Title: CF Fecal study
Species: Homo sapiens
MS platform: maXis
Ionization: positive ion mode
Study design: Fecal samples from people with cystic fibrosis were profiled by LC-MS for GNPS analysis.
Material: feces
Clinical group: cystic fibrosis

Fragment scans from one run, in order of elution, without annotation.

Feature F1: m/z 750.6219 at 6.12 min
211.205 ... 42
252.270 ... 101
253.271 ... 38
264.268 ... 61
282.279 ... 1000
283.281 ... 312
300.290 ... 876
301.294 ... 309
302.292 ... 33
750.628 ... 53

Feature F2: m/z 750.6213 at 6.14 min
252.268 ... 54
264.268 ... 72
282.279 ... 1000
283.282 ... 178
300.290 ... 969
301.292 ... 161

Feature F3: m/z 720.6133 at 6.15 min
121.956 ... 117
239.939 ... 59
242.942 ... 75
252.269 ... 155
264.265 ... 93
282.278 ... 1000
283.280 ... 304
300.288 ... 950
301.289 ... 125
599.233 ... 60
681.292 ... 88
682.314 ... 61
720.607 ... 62

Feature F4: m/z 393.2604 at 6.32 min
110.071 ... 108
156.076 ... 162
267.176 ... 48
324.070 ... 46
347.311 ... 77
353.172 ... 1000
354.176 ... 209
355.177 ... 57
371.181 ... 102
393.261 ... 320

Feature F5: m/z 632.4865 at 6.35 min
266.282 ... 62
284.296 ... 398
285.297 ... 90
300.286 ... 81
301.177 ... 448
302.178 ... 116
302.305 ... 1000
303.187 ... 50
303.311 ... 363
304.314 ... 44
307.168 ... 44
353.170 ... 468
354.180 ... 55
355.173 ... 51

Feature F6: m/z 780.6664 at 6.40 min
165.088 ... 55
266.283 ... 61
284.295 ... 463
285.298 ... 105
302.306 ... 1000
303.311 ... 212
304.314 ... 30
443.360 ... 30

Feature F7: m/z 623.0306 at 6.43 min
284.295 ... 324
289.945 ... 326
302.307 ... 674
303.309 ... 535
324.285 ... 674
331.952 ... 360
393.971 ... 418
411.978 ... 366
455.991 ... 408
475.992 ... 578
477.988 ... 519
540.006 ... 851
558.014 ... 396
623.032 ... 1000

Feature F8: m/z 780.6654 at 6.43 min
109.098 ... 34
255.282 ... 30
267.282 ... 32
284.294 ... 443
285.299 ... 66
302.306 ... 1000
303.307 ... 224
324.289 ... 32

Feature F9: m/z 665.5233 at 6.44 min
109.101 ... 115
129.101 ... 171
302.188 ... 113
302.307 ... 209
303.169 ... 109
304.185 ... 118
317.192 ... 90
339.286 ... 99
346.214 ... 145
348.212 ... 109
364.228 ... 1000
366.224 ... 316
405.249 ... 106
665.522 ... 569

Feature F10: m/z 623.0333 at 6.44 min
98.986 ... 139
155.009 ... 230
234.977 ... 168
302.307 ... 205
303.307 ... 181
324.286 ... 966
325.289 ... 128
351.958 ... 152
413.976 ... 131
477.987 ... 162
540.005 ... 601
541.010 ... 167
558.011 ... 265
623.032 ... 1000

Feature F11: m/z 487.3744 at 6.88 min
158.082 ... 25
166.085 ... 40
275.129 ... 29
485.338 ... 41
485.400 ... 32
487.375 ... 1000

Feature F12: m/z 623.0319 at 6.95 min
247.930 ... 158
290.928 ... 179
331.951 ... 275
351.957 ... 281
371.968 ... 146
393.970 ... 337
413.980 ... 248
455.989 ... 242
475.992 ... 485
477.985 ... 275
540.005 ... 530
541.006 ... 158
558.012 ... 342
623.027 ... 1000

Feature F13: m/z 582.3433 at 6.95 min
147.116 ... 54
162.055 ... 808
163.060 ... 74
167.106 ... 65
190.052 ... 385
203.142 ... 108
208.059 ... 1000
209.064 ... 191
215.185 ... 76
257.225 ... 82
301.114 ... 58
357.278 ... 174
358.279 ... 92

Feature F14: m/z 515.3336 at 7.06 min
163.112 ... 72
394.315 ... 54
513.320 ... 44
515.336 ... 1000

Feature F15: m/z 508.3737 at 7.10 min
136.074 ... 109
149.130 ... 42
152.119 ... 53
163.087 ... 276
165.091 ... 83
180.113 ... 194
181.119 ... 75
198.124 ... 516
199.126 ... 67
244.127 ... 179
358.284 ... 52
462.368 ... 164
506.346 ... 42
508.374 ... 1000

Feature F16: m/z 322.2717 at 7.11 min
206.164 ... 35
302.211 ... 111
320.227 ... 79
322.272 ... 1000

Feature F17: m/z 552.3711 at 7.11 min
123.118 ... 95
151.075 ... 1000
152.079 ... 118
165.092 ... 115
177.091 ... 235
191.106 ... 438
205.124 ... 235
357.283 ... 125
413.341 ... 763
414.346 ... 250
516.371 ... 103
534.357 ... 268
535.372 ... 94
552.367 ... 202

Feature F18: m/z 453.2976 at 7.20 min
119.088 ... 43
335.260 ... 27
437.320 ... 35
453.299 ... 1000

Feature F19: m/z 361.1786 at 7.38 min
145.006 ... 66
148.015 ... 47
159.020 ... 56
163.017 ... 50
163.073 ... 56
199.053 ... 112
297.165 ... 409
299.162 ... 207
313.159 ... 52
325.154 ... 169
327.156 ... 66
343.163 ... 74
345.163 ... 99
361.180 ... 1000

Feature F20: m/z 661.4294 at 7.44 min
229.153 ... 138
267.058 ... 108
321.238 ... 83
343.166 ... 274
344.167 ... 74
345.164 ... 124
347.158 ... 56
361.178 ... 1000
362.182 ... 208
363.176 ... 477
364.176 ... 134
364.282 ... 64
365.167 ... 98
365.285 ... 68

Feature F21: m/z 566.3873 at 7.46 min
109.102 ... 33
137.095 ... 32
151.075 ... 34
165.091 ... 1000
166.095 ... 89
177.090 ... 55
191.106 ... 33
205.122 ... 41
427.357 ... 718
428.359 ... 193
429.363 ... 31
548.375 ... 47
549.383 ... 35
566.386 ... 59

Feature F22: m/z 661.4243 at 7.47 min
229.154 ... 214
249.051 ... 94
267.057 ... 117
269.053 ... 87
297.163 ... 55
343.166 ... 225
344.170 ... 61
345.162 ... 135
361.178 ... 1000
362.181 ... 170
363.176 ... 496
364.178 ... 126
365.168 ... 122
661.432 ... 58

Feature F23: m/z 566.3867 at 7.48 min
109.100 ... 30
137.094 ... 40
151.075 ... 47
165.091 ... 1000
166.093 ... 176
167.096 ... 50
177.090 ... 88
179.102 ... 43
191.107 ... 56
205.121 ... 80
427.357 ... 598
428.358 ... 202
548.377 ... 42
566.388 ... 42

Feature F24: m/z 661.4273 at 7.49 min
229.154 ... 903
230.158 ... 133
249.050 ... 184
267.053 ... 183
271.049 ... 146
325.160 ... 176
343.166 ... 439
361.177 ... 1000
362.182 ... 365
363.177 ... 527
364.177 ... 149
365.169 ... 169
366.137 ... 178
661.432 ... 146

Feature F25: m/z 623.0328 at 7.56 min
269.938 ... 230
321.240 ... 665
322.243 ... 252
351.959 ... 246
352.945 ... 282
393.972 ... 333
413.972 ... 263
415.976 ... 373
455.991 ... 313
475.993 ... 349
477.985 ... 408
540.009 ... 523
558.016 ... 356
623.032 ... 1000

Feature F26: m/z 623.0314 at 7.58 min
291.933 ... 153
321.241 ... 1000
322.243 ... 287
331.952 ... 221
335.164 ... 152
373.961 ... 182
393.967 ... 293
415.971 ... 186
457.985 ... 205
475.994 ... 241
477.994 ... 270
540.005 ... 510
558.014 ... 156
623.036 ... 590

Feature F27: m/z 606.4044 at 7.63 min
156.049 ... 349
184.040 ... 101
199.118 ... 226
201.071 ... 89
229.155 ... 263
277.213 ... 110
284.294 ... 102
298.152 ... 87
315.135 ... 546
316.141 ... 121
317.208 ... 105
332.163 ... 260
604.413 ... 393
606.402 ... 1000

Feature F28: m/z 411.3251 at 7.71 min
130.050 ... 329
130.086 ... 810
147.111 ... 933
148.061 ... 1000
151.079 ... 495
242.159 ... 462
350.344 ... 886
394.326 ... 300
409.234 ... 695
409.296 ... 433
411.325 ... 895

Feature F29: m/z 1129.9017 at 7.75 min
149.132 ... 40
163.148 ... 32
195.138 ... 34
249.184 ... 41
263.201 ... 43
323.274 ... 54
341.284 ... 116
342.287 ... 35
359.295 ... 1000
360.298 ... 245
735.591 ... 61
736.595 ... 33
753.604 ... 340
754.607 ... 152

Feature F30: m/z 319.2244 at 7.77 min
109.077 ... 42
319.224 ... 1000

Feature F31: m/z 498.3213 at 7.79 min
98.985 ... 44
124.039 ... 979
125.042 ... 145
131.043 ... 73
171.116 ... 64
177.032 ... 219
235.078 ... 96
357.282 ... 55
440.198 ... 65
441.334 ... 69
463.348 ... 72
480.306 ... 61
495.385 ... 72
498.322 ... 1000

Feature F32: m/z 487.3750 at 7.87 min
107.089 ... 53
132.102 ... 74
133.087 ... 102
145.101 ... 50
177.122 ... 59
179.075 ... 51
189.157 ... 86
471.353 ... 108
472.377 ... 96
473.362 ... 53
487.374 ... 1000

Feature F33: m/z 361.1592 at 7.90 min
109.100 ... 78
149.136 ... 135
150.008 ... 86
205.028 ... 97
229.065 ... 86
230.083 ... 79
231.068 ... 88
249.184 ... 78
313.157 ... 272
314.162 ... 165
315.154 ... 257
359.164 ... 1000
359.292 ... 227
361.163 ... 435

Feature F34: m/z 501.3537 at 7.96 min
107.084 ... 88
145.111 ... 54
177.031 ... 96
202.129 ... 90
206.127 ... 59
271.161 ... 57
357.130 ... 81
481.354 ... 53
499.294 ... 78
499.371 ... 129
501.352 ... 1000

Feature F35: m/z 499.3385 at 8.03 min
114.094 ... 19
133.100 ... 22
165.093 ... 22
165.130 ... 29
223.170 ... 26
333.289 ... 18
447.347 ... 21
463.334 ... 20
465.356 ... 31
480.343 ... 28
481.327 ... 43
482.332 ... 21
497.233 ... 21
499.339 ... 1000

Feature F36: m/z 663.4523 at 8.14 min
279.234 ... 55
323.257 ... 70
343.162 ... 209
345.176 ... 471
346.179 ... 57
347.174 ... 284
348.178 ... 78
349.174 ... 58
363.189 ... 170
365.184 ... 102
366.298 ... 1000
367.301 ... 150
645.442 ... 65
663.451 ... 489

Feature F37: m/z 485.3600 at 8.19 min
109.099 ... 44
147.115 ... 25
165.088 ... 44
166.094 ... 39
167.092 ... 39
321.280 ... 25
334.285 ... 44
448.349 ... 28
466.373 ... 28
482.354 ... 35
483.309 ... 58
483.467 ... 33
485.360 ... 1000

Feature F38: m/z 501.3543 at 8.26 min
151.115 ... 53
499.236 ... 57
499.339 ... 82
501.354 ... 1000

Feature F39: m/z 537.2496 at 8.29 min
145.102 ... 34
165.092 ... 27
418.309 ... 35
419.213 ... 68
463.207 ... 30
465.216 ... 34
477.225 ... 85
478.234 ... 191
479.243 ... 61
480.233 ... 29
499.389 ... 32
520.407 ... 44
535.391 ... 33
537.250 ... 1000

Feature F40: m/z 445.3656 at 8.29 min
120.080 ... 354
137.094 ... 30
165.091 ... 1000
166.088 ... 303
177.092 ... 33
384.324 ... 31
427.354 ... 54
430.332 ... 225

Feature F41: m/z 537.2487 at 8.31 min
109.098 ... 51
135.118 ... 66
159.115 ... 50
165.093 ... 86
191.143 ... 52
223.174 ... 52
478.236 ... 230
479.234 ... 81
499.387 ... 53
501.391 ... 153
534.398 ... 55
535.400 ... 66
537.248 ... 1000

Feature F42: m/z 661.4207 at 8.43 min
281.072 ... 67
343.160 ... 189
345.160 ... 139
361.172 ... 363
363.171 ... 165
364.173 ... 70
365.168 ... 112
379.183 ... 1000
380.186 ... 227
381.180 ... 570
382.184 ... 168
383.179 ... 298
659.423 ... 864
661.420 ... 488

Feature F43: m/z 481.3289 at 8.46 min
137.096 ... 100
165.091 ... 1000
166.093 ... 365
205.123 ... 69
275.270 ... 65
319.225 ... 85
333.278 ... 50
427.355 ... 376
428.365 ... 135
445.329 ... 60
448.343 ... 48
463.333 ... 66
465.373 ... 48
481.331 ... 121

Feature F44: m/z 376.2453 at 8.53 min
137.129 ... 68
159.081 ... 68
357.164 ... 90
360.329 ... 152
376.246 ... 1000

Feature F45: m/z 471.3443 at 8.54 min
151.075 ... 22
321.281 ... 52
355.177 ... 22
410.357 ... 24
431.354 ... 35
433.355 ... 28
468.308 ... 126
469.313 ... 89
469.411 ... 40
471.343 ... 1000

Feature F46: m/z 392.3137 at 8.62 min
107.082 ... 59
195.120 ... 110
209.134 ... 40
392.314 ... 1000

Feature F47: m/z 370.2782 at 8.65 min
109.102 ... 55
245.228 ... 124
252.269 ... 98
253.267 ... 55
263.237 ... 73
264.269 ... 1000
265.271 ... 221
266.275 ... 69
282.280 ... 86
283.287 ... 67
334.311 ... 72
352.320 ... 270
353.325 ... 56
370.276 ... 437

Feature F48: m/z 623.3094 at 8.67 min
166.086 ... 792
227.071 ... 194
245.938 ... 286
251.175 ... 763
252.178 ... 281
321.239 ... 312
331.953 ... 170
393.972 ... 252
413.979 ... 304
475.996 ... 195
538.219 ... 172
540.007 ... 331
558.013 ... 391
623.309 ... 1000

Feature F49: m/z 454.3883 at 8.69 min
109.103 ... 83
133.098 ... 48
144.100 ... 131
161.134 ... 59
163.148 ... 97
187.147 ... 72
189.162 ... 56
191.179 ... 73
203.181 ... 62
215.177 ... 62
247.167 ... 122
409.349 ... 69
411.361 ... 67
454.389 ... 1000

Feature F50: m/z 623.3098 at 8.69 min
166.087 ... 362
227.071 ... 279
251.172 ... 284
269.935 ... 266
290.931 ... 259
333.949 ... 293
393.975 ... 290
415.973 ... 362
455.987 ... 385
475.991 ... 318
477.994 ... 295
540.005 ... 1000
558.014 ... 315
623.303 ... 394

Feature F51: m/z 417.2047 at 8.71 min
121.957 ... 61
136.076 ... 252
165.054 ... 94
165.092 ... 104
182.081 ... 376
297.164 ... 735
298.165 ... 153
299.162 ... 391
325.158 ... 190
326.160 ... 74
327.158 ... 123
343.170 ... 170
345.165 ... 83
417.207 ... 1000

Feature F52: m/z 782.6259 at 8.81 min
184.073 ... 62
347.248 ... 48
348.287 ... 1000
348.333 ... 83
349.290 ... 175
352.296 ... 49
370.198 ... 48
457.329 ... 393
458.330 ... 102
475.339 ... 57

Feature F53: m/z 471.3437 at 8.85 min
146.067 ... 132
159.121 ... 177
182.115 ... 221
190.127 ... 104
194.027 ... 143
194.117 ... 227
202.069 ... 185
204.135 ... 146
208.133 ... 252
261.186 ... 158
393.336 ... 114
455.366 ... 96
469.327 ... 820
471.342 ... 1000

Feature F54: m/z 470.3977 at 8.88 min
165.085 ... 35
182.116 ... 144
191.176 ... 70
194.118 ... 73
195.123 ... 56
439.358 ... 78
467.393 ... 64
468.299 ... 54
468.383 ... 40
470.399 ... 1000

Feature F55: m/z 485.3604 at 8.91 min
105.070 ... 15
121.101 ... 21
133.103 ... 17
165.089 ... 31
166.095 ... 22
221.149 ... 13
323.145 ... 18
427.367 ... 17
448.376 ... 22
482.399 ... 12
483.350 ... 23
483.414 ... 20
483.462 ... 14
485.360 ... 1000

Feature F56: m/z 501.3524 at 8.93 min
119.085 ... 81
149.095 ... 51
165.094 ... 74
177.110 ... 115
208.174 ... 53
261.074 ... 86
273.175 ... 81
281.172 ... 58
303.174 ... 87
310.327 ... 56
467.372 ... 86
498.442 ... 98
499.336 ... 209
501.353 ... 1000

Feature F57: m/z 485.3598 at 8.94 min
112.086 ... 26
140.064 ... 23
174.036 ... 32
180.104 ... 34
196.138 ... 31
220.061 ... 23
279.225 ... 41
447.348 ... 33
482.355 ... 31
482.395 ... 65
483.307 ... 56
483.353 ... 49
483.406 ... 29
485.360 ... 1000

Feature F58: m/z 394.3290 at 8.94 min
110.056 ... 18
136.037 ... 18
145.105 ... 28
334.298 ... 40
374.307 ... 58
375.307 ... 31
394.329 ... 1000

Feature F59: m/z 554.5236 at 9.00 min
147.115 ... 60
184.073 ... 176
184.169 ... 1000
185.172 ... 99
280.159 ... 59
281.187 ... 80
336.324 ... 59
355.336 ... 84
427.342 ... 64
519.403 ... 95
521.420 ... 121
552.401 ... 89
552.510 ... 106
554.524 ... 787

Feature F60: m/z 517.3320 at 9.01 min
130.052 ... 85
144.012 ... 174
160.003 ... 62
177.030 ... 113
187.072 ... 97
202.052 ... 98
219.044 ... 1000
220.046 ... 92
221.040 ... 108
277.089 ... 103
405.301 ... 71
514.351 ... 64
515.327 ... 63
515.370 ... 65

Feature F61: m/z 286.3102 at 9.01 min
151.144 ... 54
234.235 ... 107
286.310 ... 1000

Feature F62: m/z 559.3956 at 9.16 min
121.099 ... 78
140.068 ... 80
504.251 ... 84
519.290 ... 172
521.417 ... 82
522.427 ... 54
537.296 ... 122
538.308 ... 56
556.360 ... 77
557.319 ... 54
557.379 ... 320
557.454 ... 76
557.574 ... 58
559.394 ... 1000

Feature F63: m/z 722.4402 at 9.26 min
130.046 ... 82
151.076 ... 397
162.022 ... 328
170.028 ... 106
179.049 ... 662
180.051 ... 101
191.107 ... 197
233.058 ... 190
308.092 ... 1000
308.290 ... 96
309.094 ... 138
310.090 ... 108
593.398 ... 79
722.441 ... 261

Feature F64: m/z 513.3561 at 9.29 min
142.026 ... 818
149.099 ... 80
177.162 ... 62
237.120 ... 55
291.195 ... 55
363.325 ... 70
471.339 ... 84
472.345 ... 135
477.369 ... 59
511.226 ... 73
511.337 ... 201
511.399 ... 97
511.456 ... 160
513.354 ... 1000

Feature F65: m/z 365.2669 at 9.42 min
161.003 ... 8
162.005 ... 16
185.040 ... 12
186.045 ... 11
190.007 ... 12
199.056 ... 11
200.066 ... 11
213.070 ... 12
305.244 ... 35
319.148 ... 10
321.162 ... 8
323.239 ... 9
349.158 ... 12
365.267 ... 1000

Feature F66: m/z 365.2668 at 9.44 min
104.070 ... 65
265.250 ... 23
305.247 ... 77
306.256 ... 33
349.155 ... 26
365.266 ... 1000

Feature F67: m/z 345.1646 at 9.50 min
145.007 ... 156
149.001 ... 89
159.023 ... 121
186.047 ... 86
187.055 ... 87
189.052 ... 80
279.229 ... 101
297.164 ... 451
298.164 ... 97
299.162 ... 173
325.157 ... 229
327.157 ... 91
343.169 ... 1000
345.167 ... 734

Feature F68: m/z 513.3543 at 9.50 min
109.100 ... 45
131.084 ... 37
142.026 ... 171
191.066 ... 60
200.132 ... 40
205.081 ... 37
238.146 ... 52
251.202 ... 47
340.213 ... 38
351.253 ... 50
382.225 ... 65
438.287 ... 50
511.333 ... 89
513.355 ... 1000

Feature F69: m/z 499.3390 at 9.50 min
145.099 ... 62
149.095 ... 60
167.106 ... 61
173.135 ... 66
175.146 ... 56
176.104 ... 71
182.117 ... 89
209.138 ... 70
352.359 ... 97
461.345 ... 58
465.373 ... 78
497.326 ... 66
497.424 ... 100
499.340 ... 1000

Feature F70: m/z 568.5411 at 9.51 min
113.096 ... 49
170.155 ... 942
171.158 ... 109
382.369 ... 51
439.426 ... 42
456.450 ... 45
550.534 ... 30
568.541 ... 1000

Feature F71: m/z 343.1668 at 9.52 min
121.098 ... 69
134.986 ... 75
145.007 ... 79
159.023 ... 135
161.022 ... 81
172.029 ... 67
173.039 ... 72
227.083 ... 125
241.098 ... 86
297.163 ... 329
298.163 ... 103
299.161 ... 230
325.156 ... 83
343.169 ... 1000

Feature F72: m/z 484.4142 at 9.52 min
150.128 ... 50
151.013 ... 50
162.127 ... 41
168.037 ... 100
196.134 ... 112
208.132 ... 145
337.272 ... 118
338.276 ... 39
438.404 ... 45
439.415 ... 41
448.330 ... 37
482.329 ... 49
482.427 ... 79
484.414 ... 1000

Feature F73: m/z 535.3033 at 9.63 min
95.085 ... 80
121.100 ... 66
131.084 ... 64
135.115 ... 68
142.025 ... 89
222.052 ... 65
333.274 ... 91
401.295 ... 64
405.296 ... 77
501.390 ... 133
519.408 ... 109
520.413 ... 66
533.380 ... 167
535.303 ... 1000

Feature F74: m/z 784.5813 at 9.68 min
184.073 ... 1000
185.076 ... 193
261.186 ... 106
355.262 ... 549
356.265 ... 154
357.277 ... 457
358.281 ... 242
373.272 ... 174
485.359 ... 102
729.546 ... 122
730.548 ... 111
747.549 ... 235
748.553 ... 113
784.581 ... 377

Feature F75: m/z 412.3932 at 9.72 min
96.081 ... 61
104.051 ... 56
108.081 ... 118
109.082 ... 56
122.096 ... 94
135.119 ... 57
150.059 ... 83
161.133 ... 45
173.133 ... 60
203.182 ... 75
245.223 ... 43
393.347 ... 45
410.371 ... 104
412.393 ... 1000

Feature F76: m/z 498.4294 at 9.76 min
150.131 ... 17
164.142 ... 60
176.143 ... 49
208.135 ... 17
210.148 ... 90
211.152 ... 21
222.150 ... 109
223.154 ... 56
236.164 ... 49
237.167 ... 26
452.425 ... 30
453.424 ... 25
496.414 ... 21
498.430 ... 1000

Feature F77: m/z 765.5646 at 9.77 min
118.085 ... 155
124.999 ... 87
184.073 ... 1000
185.077 ... 81
276.206 ... 75
355.264 ... 164
356.270 ... 75
357.278 ... 243
373.273 ... 186
382.332 ... 136
464.281 ... 149
729.551 ... 171
730.528 ... 101
763.527 ... 81

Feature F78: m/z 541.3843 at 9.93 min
142.025 ... 125
219.041 ... 153
279.231 ... 68
319.226 ... 62
373.309 ... 102
374.312 ... 77
397.384 ... 75
398.383 ... 71
489.045 ... 68
522.424 ... 121
538.519 ... 65
539.373 ... 260
539.490 ... 77
541.384 ... 1000

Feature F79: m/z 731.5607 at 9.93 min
109.102 ... 59
149.135 ... 69
184.074 ... 811
185.082 ... 49
275.199 ... 73
306.285 ... 67
357.276 ... 132
358.286 ... 52
375.282 ... 52
379.282 ... 1000
380.284 ... 130
404.257 ... 55
590.428 ... 53
729.493 ... 55

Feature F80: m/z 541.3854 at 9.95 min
119.082 ... 38
142.025 ... 53
165.091 ... 53
217.196 ... 46
219.043 ... 50
251.199 ... 41
271.211 ... 37
279.237 ... 67
485.396 ... 42
503.405 ... 61
521.416 ... 117
539.370 ... 389
539.493 ... 44
541.385 ... 1000

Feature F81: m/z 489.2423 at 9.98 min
137.098 ... 70
165.090 ... 1000
166.096 ... 146
179.105 ... 73
197.083 ... 65
200.062 ... 72
202.065 ... 126
321.166 ... 63
339.174 ... 190
429.371 ... 106
473.362 ... 106
486.363 ... 84
487.339 ... 110
489.241 ... 906

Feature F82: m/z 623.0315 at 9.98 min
289.945 ... 143
331.957 ... 185
333.949 ... 138
373.962 ... 153
393.969 ... 279
413.978 ... 183
415.970 ... 167
455.987 ... 200
475.988 ... 253
477.988 ... 292
540.006 ... 804
541.013 ... 147
558.016 ... 368
623.030 ... 1000

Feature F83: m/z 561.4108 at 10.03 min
140.063 ... 49
151.014 ... 26
249.186 ... 27
297.026 ... 40
418.321 ... 41
430.335 ... 36
543.442 ... 40
558.381 ... 28
558.456 ... 26
559.248 ... 35
559.396 ... 87
559.520 ... 41
561.413 ... 1000

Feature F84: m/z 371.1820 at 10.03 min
149.002 ... 45
161.000 ... 42
185.037 ... 42
187.035 ... 41
188.994 ... 34
199.053 ... 42
203.069 ... 36
323.181 ... 137
324.182 ... 34
325.178 ... 69
351.174 ... 136
353.173 ... 134
369.184 ... 1000
371.183 ... 445

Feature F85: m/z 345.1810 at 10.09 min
111.119 ... 87
145.007 ... 76
149.001 ... 70
163.018 ... 83
173.039 ... 106
215.085 ... 132
229.098 ... 118
299.182 ... 236
300.183 ... 75
301.177 ... 289
302.179 ... 96
327.176 ... 177
329.174 ... 87
345.186 ... 1000

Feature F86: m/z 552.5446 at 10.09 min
152.005 ... 76
169.167 ... 126
170.154 ... 958
171.157 ... 170
184.169 ... 145
211.045 ... 165
265.253 ... 117
269.247 ... 337
297.279 ... 161
366.370 ... 87
465.369 ... 76
533.412 ... 97
550.367 ... 120
552.542 ... 1000

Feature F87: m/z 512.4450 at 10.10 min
142.027 ... 87
151.008 ... 65
164.143 ... 138
168.036 ... 86
196.133 ... 86
210.150 ... 187
222.149 ... 87
223.154 ... 70
293.208 ... 55
493.398 ... 78
495.367 ... 59
510.427 ... 136
510.564 ... 130
512.446 ... 1000

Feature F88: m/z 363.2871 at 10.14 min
361.212 ... 15
363.287 ... 1000

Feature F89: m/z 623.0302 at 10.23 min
269.933 ... 127
289.944 ... 151
311.946 ... 126
331.954 ... 167
351.958 ... 144
393.969 ... 288
413.976 ... 367
415.969 ... 190
455.987 ... 290
475.993 ... 300
477.988 ... 626
540.006 ... 713
558.015 ... 198
623.031 ... 1000

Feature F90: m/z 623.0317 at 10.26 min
311.947 ... 194
331.951 ... 221
351.957 ... 242
373.964 ... 209
393.970 ... 399
395.966 ... 198
413.975 ... 246
415.971 ... 184
455.989 ... 304
475.995 ... 388
477.988 ... 572
540.006 ... 772
558.013 ... 376
623.030 ... 1000

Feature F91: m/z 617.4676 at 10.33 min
158.060 ... 55
159.121 ... 33
175.086 ... 124
176.086 ... 31
414.408 ... 40
472.410 ... 33
473.415 ... 30
540.010 ... 44
558.012 ... 33
571.461 ... 43
601.497 ... 35
614.451 ... 30
615.460 ... 194
617.467 ... 1000
